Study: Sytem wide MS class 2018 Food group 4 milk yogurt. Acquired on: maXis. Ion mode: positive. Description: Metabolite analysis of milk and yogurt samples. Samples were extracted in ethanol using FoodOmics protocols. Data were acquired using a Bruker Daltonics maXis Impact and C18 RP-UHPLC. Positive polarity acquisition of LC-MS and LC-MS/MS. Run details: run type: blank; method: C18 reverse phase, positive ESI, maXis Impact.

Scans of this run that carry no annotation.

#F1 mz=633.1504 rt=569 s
Top: 633.1495. Mid: 223.0610 287.0072 299.0690 300.0641 301.0594 355.0717 357.0673 358.0708. Low: 224.0608 225.0476 226.0464 285.0075 286.0101 356.0718 360.0409 361.0238 372.1022 373.0945 374.1056 431.0911.

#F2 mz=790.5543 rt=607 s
Top: 184.0732 603.5330. High: 185.0779 604.5417 605.5526 606.5551. Mid: 265.2509 341.3038 352.2828 601.5122.

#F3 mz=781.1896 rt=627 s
Top: 184.0734 781.1860. Mid: 125.0000 146.9822 223.0642 285.0161 299.0589 300.0626 301.0623 355.0676 356.0788 357.0702 359.0352 361.0246 371.1031. Low: 281.0513.

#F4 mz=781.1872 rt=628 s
Top: 781.1854. High: 184.0733. Mid: 223.0623 225.0467 285.0092 299.0629 301.0573 355.0719 356.0689 357.0672 359.0288 360.0273 361.0274. Low: 73.0488 125.0016 149.0451 167.0558 185.0759 224.0650 226.0419 281.0506 286.0104 300.0639 358.0695 371.1020 372.1009 373.0885 431.0869.

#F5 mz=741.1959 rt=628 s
Top: 299.0624 359.0287. High: 149.0437 167.0558 184.0725 225.0423 239.0943 281.0501 285.0071 300.0667 301.0605 344.9743 355.0728 360.0312 415.0401 603.5334. Mid: 168.0560 169.0539 221.0871 226.0427 240.0927 282.0535 341.0160 345.9771 356.0651 416.0366 429.0935 475.0024.

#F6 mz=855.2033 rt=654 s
Top: 855.2068. High: 355.0703 356.0699 357.0681 359.0297. Mid: 167.0552 223.0627 225.0570 285.0091 286.0139 287.0062 299.0609 300.0647 301.0601 358.0635 360.0304 361.0255 371.1008 372.1025 373.0964 429.0928 430.0875 431.0875 447.1160 689.5726 690.5781. Low: 283.0482 362.0257.

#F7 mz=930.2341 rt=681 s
Top: 930.2288. High: 357.0643. Mid: 223.0653 356.0703 359.0308 371.1052 373.1024.

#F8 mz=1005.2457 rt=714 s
Top: 1003.2432 1005.2466.

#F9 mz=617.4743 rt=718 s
Top: 559.5171. High: 540.0040 558.0189 560.5217. Mid: 173.9906 237.9839 455.9869 475.9874 477.9862 615.5779.
